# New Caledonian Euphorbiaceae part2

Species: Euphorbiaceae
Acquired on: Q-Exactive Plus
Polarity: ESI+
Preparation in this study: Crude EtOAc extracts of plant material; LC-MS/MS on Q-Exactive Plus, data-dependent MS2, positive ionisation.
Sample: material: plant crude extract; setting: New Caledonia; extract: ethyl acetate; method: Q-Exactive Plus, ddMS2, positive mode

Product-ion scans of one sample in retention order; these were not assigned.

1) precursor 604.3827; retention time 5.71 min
Product m/z = 63.8283,63.8319,75.1715,93.5165,96.7753,101.3952,106.1619,129.3333,230.7187,237.6579,260.9022,539.6073,604.3829
rel. int. = 380,134,24,21,43,22,22,19,21,21,30,22,999

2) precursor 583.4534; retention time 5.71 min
Product m/z = 86.0968,199.1800,227.1754,267.2409,340.2596
rel. int. = 622,373,999,51,53

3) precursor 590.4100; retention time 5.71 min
Product m/z = 334.2463,335.2483,362.2628,391.2381,447.3298,448.3331,449.3367,458.3174,474.3409,475.3439,476.3336,504.3243,560.4129,561.4169,562.4199,571.4012,590.4143
rel. int. = 22,29,20,15,42,133,28,19,15,54,20,14,14,444,128,20,999

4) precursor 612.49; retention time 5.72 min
Product m/z = 86.0968,87.1000,154.1592,199.1804,200.1839,227.1753,228.1787,267.2429,268.2463,295.2378,296.2412,340.2594,341.2625,408.3217
rel. int. = 612,35,29,427,60,999,176,92,25,131,38,196,57,23

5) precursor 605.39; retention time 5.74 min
Product m/z = 81.0705,353.9821,605.3856
rel. int. = 89,55,999

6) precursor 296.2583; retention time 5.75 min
Product m/z = 55.0186,55.0550,57.0706,67.0549,69.0705,71.0497,71.0862,79.0548,81.0704,83.0497,83.0861,91.0547,93.0704,95.0860,97.0655,97.1018,105.0703,107.0858,109.1015,111.0807,119.0859,121.1014,123.1167,131.0856,133.1014,135.0804,135.1169,141.1274,145.1011,147.1168,149.0963,149.1328,153.1274,218.8685,233.2265,251.2364
rel. int. = 346,299,482,718,941,110,289,355,961,146,653,131,707,943,214,204,119,571,551,199,197,618,173,115,192,109,600,106,109,132,102,167,999,110,103,145

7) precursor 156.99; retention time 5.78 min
Product m/z = 74.9380,78.9975,92.9484,97.0079,106.9922,115.9642,116.9727,125.0026,133.9746
rel. int. = 312,44,104,88,248,999,25,266,173

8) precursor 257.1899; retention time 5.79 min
Product m/z = 57.0706,67.0547,69.0704,81.0703,93.0702,95.0860,105.0701,107.0860,109.1014,119.0858,121.1013,122.1048,131.0857,133.1011,135.0804,137.0960,143.0854,145.1012,149.0961,157.1010,159.1167,163.1120,169.1012,171.1167,173.1325,183.1167,187.1481,197.1325,199.1481,200.1518,201.1278,213.1635,215.1790,233.9001,239.1784,257.1898
rel. int. = 72,50,60,67,123,99,76,125,115,149,999,72,88,80,179,48,147,150,56,145,102,48,85,101,207,88,50,88,378,51,58,102,94,52,98,438

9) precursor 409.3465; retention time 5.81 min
Product m/z = 64.0705,67.0549,69.0704,81.0704,83.0858,93.0703,95.0859,97.1015,105.0702,107.0857,109.1014,119.0857,121.1013,123.1169,133.1011,135.1168,145.1012,147.1168,149.1324,159.1166,161.1324,163.1116,163.1480,173.1321,175.1480,177.1285,177.1637,187.1479,189.1637,191.1792,201.1635,203.1793,204.1827,205.1586,219.1740,409.3463
rel. int. = 114,73,133,377,70,212,785,77,219,603,430,245,591,163,360,228,139,324,595,116,230,182,387,103,389,63,776,289,292,117,119,999,73,555,69,79

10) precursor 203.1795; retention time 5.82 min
Product m/z = 55.0549,57.0705,67.0547,69.0703,81.0705,83.0860,84.9602,91.0547,93.0705,95.0859,97.1014,102.0910,102.9705,105.0702,107.0858,109.1015,116.9517,119.0857,120.0891,121.1014,123.1169,133.1012,134.1045,135.1166,143.0860,145.1012,147.1169,148.1200,159.1171,161.0948,161.1325,162.9739,175.1483,180.9844,185.1329,203.1793
rel. int. = 39,40,70,108,289,72,505,122,132,448,23,49,31,537,275,390,32,366,22,194,102,696,26,34,25,92,710,66,27,33,274,113,168,135,27,999

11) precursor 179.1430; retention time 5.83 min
Product m/z = 55.0186,55.0549,57.0343,67.0549,69.0705,79.0548,81.0340,81.0704,82.0738,83.0497,83.0861,85.0652,91.0547,93.0703,95.0495,95.0859,96.0891,97.0651,97.1017,105.0702,107.0859,108.0893,109.0651,109.1015,111.0807,113.0963,119.0857,121.1013,122.1047,123.0806,133.1012,134.9564,135.1169,155.9747,161.1325,179.1430
rel. int. = 58,240,41,761,187,588,178,999,48,361,221,71,431,477,94,890,57,425,55,280,185,64,73,163,117,115,396,130,88,48,301,57,118,94,256,706

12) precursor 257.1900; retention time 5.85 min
Product m/z = 69.0704,81.0703,93.0702,95.0859,105.0701,107.0859,109.0650,109.1014,111.0805,119.0858,121.1013,122.1048,131.0856,133.1013,135.0804,135.1167,137.0961,143.0852,145.1011,157.1011,159.1167,161.1325,169.1013,171.1169,173.1327,183.1167,187.1116,197.1324,199.1481,200.1520,201.1278,213.1635,214.1704,215.1785,239.1794,257.1897
rel. int. = 57,55,115,153,77,155,63,160,52,183,999,54,129,99,181,49,50,155,195,204,185,43,83,122,190,107,57,116,437,66,98,155,60,132,160,529

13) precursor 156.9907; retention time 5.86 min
Product m/z = 74.9381,78.9976,92.9485,97.0080,106.9923,115.9644,116.9729,125.0027,133.9747
rel. int. = 304,39,95,76,217,999,24,239,181

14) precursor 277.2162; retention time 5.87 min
Product m/z = 55.0549,57.0704,67.0548,69.0705,71.0860,79.0547,81.0703,83.0860,91.0545,93.0702,95.0858,97.1012,99.0807,105.0701,107.0857,109.1014,119.0857,121.1012,123.1167,131.0855,133.1012,135.1168,145.1011,147.1167,149.1325,159.1167,161.1322,163.1478,171.1163,175.1481,179.1061,179.1433,185.1321,235.1688,236.1732,277.2156
rel. int. = 120,92,303,181,138,457,449,142,156,999,329,70,71,169,639,128,163,481,49,55,148,492,52,150,247,50,143,89,55,53,61,59,50,577,50,191

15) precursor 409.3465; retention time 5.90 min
Product m/z = 64.0714,67.0547,69.0704,79.0546,81.0703,83.0862,93.0702,95.0858,105.0699,107.0858,109.1014,119.0856,121.1013,123.1168,131.0855,133.1011,135.1168,145.1012,147.1168,149.1323,159.1164,161.1327,163.1115,163.1479,173.1324,175.1480,177.1636,187.1481,189.1638,191.1793,201.1633,203.1789,205.1585,215.1793,285.2572,295.2415
rel. int. = 158,56,109,118,254,82,196,739,135,999,424,225,381,145,59,249,229,146,165,268,80,126,131,183,77,361,639,210,175,57,82,237,664,84,76,89

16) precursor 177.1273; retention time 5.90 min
Product m/z = 55.0548,67.0547,69.0704,79.0547,81.0704,83.0859,91.0543,93.0702,95.0859,97.1014,105.0701,107.0858,109.1013,121.1013,122.1043,133.1013,135.1168,135.9266,149.1324,159.1166,177.1273
rel. int. = 41,30,176,57,175,141,24,204,391,38,19,539,123,940,38,25,169,21,70,29,999

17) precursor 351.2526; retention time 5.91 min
Product m/z = 55.0549,67.0548,69.0704,73.0652,79.0546,81.0703,83.0860,91.0546,93.0701,95.0856,105.0700,107.0857,109.1013,119.0855,121.1012,122.1049,131.0857,133.1011,135.1166,145.1010,147.1165,148.1202,149.1323,157.1014,159.1167,161.1324,163.1481,171.1158,173.1323,175.1479,185.1320,189.0056,199.1482,241.1948,259.2051,260.2088
rel. int. = 202,522,148,386,448,566,147,359,855,548,687,778,320,703,616,128,314,934,623,406,947,153,365,186,343,645,176,262,205,268,246,165,164,211,999,165

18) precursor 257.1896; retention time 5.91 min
Product m/z = 57.0706,69.0705,71.0497,81.0703,85.0653,93.0703,95.0857,105.0701,107.0857,109.0648,109.1013,111.0805,119.0855,121.1012,131.0854,133.1010,135.0803,143.0856,145.1010,147.1166,157.1009,159.1165,169.1011,171.1164,173.1323,174.1392,183.1166,187.1117,197.1323,199.1479,201.1267,213.1631,215.1788,233.8995,239.1786,257.1894
rel. int. = 143,224,328,256,185,253,299,314,345,366,271,398,407,548,533,573,388,299,676,136,661,803,171,386,999,191,366,172,271,562,228,275,189,173,297,846

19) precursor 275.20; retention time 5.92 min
Product m/z = 55.0549,67.0547,69.0704,71.0496,79.0546,81.0703,83.0859,91.0545,93.0702,95.0857,105.0700,107.0493,107.0857,109.1012,111.0805,117.0699,119.0855,121.1013,123.0806,131.0853,133.1010,135.0804,135.1166,145.1010,147.1166,149.0954,157.1009,159.1163,161.1319,163.1114,171.1169,173.1321,177.1271,191.1426,257.1887,275.1999
rel. int. = 158,239,186,96,179,319,133,325,260,310,577,175,271,165,279,114,511,191,106,284,621,199,140,284,586,124,93,300,134,222,156,163,101,999,127,748

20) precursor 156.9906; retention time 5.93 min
Product m/z = 74.9380,78.9974,92.9484,97.0079,106.9921,115.9642,116.9727,125.0025,133.9745
rel. int. = 320,37,97,72,215,999,25,221,171

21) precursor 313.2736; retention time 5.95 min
Product m/z = 55.0549,57.0342,57.0706,58.0739,67.0549,69.0705,71.0861,72.0896,81.0704,83.0860,85.1016,89.0601,93.0705,95.0859,97.1015,103.0756,109.1014,117.0913,123.1168,218.8686,257.2465,313.2735
rel. int. = 91,300,999,21,157,180,692,21,241,204,418,66,22,357,98,52,164,25,59,26,31,108

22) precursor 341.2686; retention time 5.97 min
Product m/z = 55.0549,57.0706,67.0548,69.0705,71.0497,71.0862,79.0546,81.0703,83.0860,85.0653,85.1016,91.0546,93.0702,95.0859,97.0650,97.1015,105.0702,107.0859,109.1013,111.0804,111.1171,114.0915,119.0854,121.1013,123.0806,123.1168,133.1009,135.1167,137.0958,137.1326,147.1168,149.1324,151.1119,161.1324,165.1277,175.1481
rel. int. = 400,297,270,999,36,195,88,637,821,73,101,125,151,573,86,565,170,240,336,32,162,34,188,216,33,190,238,105,91,40,183,98,71,131,32,82

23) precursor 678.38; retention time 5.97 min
Product m/z = 185.0419,347.0949,515.3195,516.3229,517.3269,678.3754
rel. int. = 24,50,999,414,33,560

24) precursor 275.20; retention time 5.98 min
Product m/z = 55.0549,57.0341,67.0548,69.0706,79.0548,81.0704,83.0861,91.0547,93.0703,95.0859,105.0703,107.0495,107.0858,109.0651,109.1013,117.0702,119.0858,121.0650,121.1013,123.0806,131.0857,133.1012,135.0804,135.1169,145.1013,147.1169,149.0958,159.1167,161.1326,163.1117,173.1318,177.1275,185.1322,191.1433,257.1905,275.2005
rel. int. = 219,116,350,261,261,462,160,545,351,408,813,191,354,133,207,145,760,100,223,136,292,999,131,163,338,779,223,304,149,172,180,87,106,195,162,907

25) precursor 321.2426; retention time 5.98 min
Product m/z = 55.0549,57.0342,67.0549,69.0705,79.0549,81.0705,83.0860,91.0547,93.0702,95.0496,95.0862,97.0653,97.1017,105.0702,107.0859,109.0653,109.1013,117.0701,119.0857,121.1011,123.0805,131.0857,133.1014,135.1170,137.0963,145.1011,147.1169,149.0966,151.1120,159.1166,161.1323,163.1120,173.1328,219.1738,247.2070,275.2003
rel. int. = 113,290,525,345,398,999,268,364,499,105,721,228,105,536,587,337,426,200,700,458,254,300,559,312,241,300,452,430,114,412,241,290,234,452,195,556

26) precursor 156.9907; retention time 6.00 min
Product m/z = 74.9381,78.9976,92.9485,97.0080,106.9923,115.9643,116.9731,125.0027,133.9748
rel. int. = 307,30,98,57,168,999,24,192,172

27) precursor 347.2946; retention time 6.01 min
Product m/z = 55.0548,57.0705,59.0497,67.0547,69.0705,79.0548,81.0704,83.0497,83.0860,85.0654,91.0546,93.0702,95.0858,105.0702,107.0858,109.1015,111.1172,113.0964,119.0857,121.1013,123.1170,131.0862,133.1010,135.1168,139.1118,145.1011,147.1168,149.1325,159.1168,161.1330,163.1484,173.1324,175.1477,187.1483,189.1644,337.1937
rel. int. = 157,150,172,128,997,152,835,116,133,53,52,532,751,270,555,516,200,75,468,999,245,63,304,413,143,103,280,178,198,119,64,71,420,52,54,67

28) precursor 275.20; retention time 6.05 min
Product m/z = 55.0549,67.0549,69.0706,79.0549,81.0704,83.0860,91.0547,93.0704,95.0859,105.0702,107.0858,109.0648,109.1016,117.0700,119.0857,121.1014,123.0805,131.0855,133.1012,135.0806,135.1171,145.1012,147.1167,149.0962,157.1010,159.1169,161.1323,163.1114,171.1172,173.1328,183.1167,196.9739,214.9845,219.9904,257.1901,275.2001
rel. int. = 236,265,257,260,437,127,526,347,446,841,318,55,242,115,879,261,97,305,999,116,108,295,671,143,135,284,222,58,103,117,55,733,261,202,100,854

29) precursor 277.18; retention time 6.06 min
Product m/z = 55.0549,57.0705,67.0548,69.0705,79.0548,81.0340,81.0704,83.0496,83.0860,91.0546,93.0703,94.0734,95.0496,95.0859,97.1017,105.0702,107.0858,109.0651,109.1014,119.0857,121.1013,123.1169,131.0856,133.1013,135.1168,137.0597,137.0960,143.0856,145.1011,147.1167,149.1324,151.1115,161.1322,163.1483,175.1478,235.1692
rel. int. = 142,50,296,222,559,50,438,61,118,153,999,41,68,304,61,159,640,47,188,163,585,58,65,159,533,341,38,40,57,128,259,47,101,72,49,61

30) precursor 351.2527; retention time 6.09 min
Product m/z = 55.0549,65.0743,67.0548,69.0704,71.0497,71.0861,79.0548,81.0704,83.0862,91.0547,93.0703,95.0859,97.0651,97.1014,99.0807,107.0859,109.0651,109.1013,119.0856,121.1013,133.1012,135.1166,139.1119,145.1012,147.1167,149.1322,159.1171,179.1071,207.1372,221.1534,259.2051,277.2158,278.2184,287.2003,305.2107,306.2147
rel. int. = 68,54,81,133,57,77,86,250,54,64,138,173,56,42,26,158,49,120,89,139,124,95,27,51,54,48,58,63,45,180,49,472,48,28,999,89
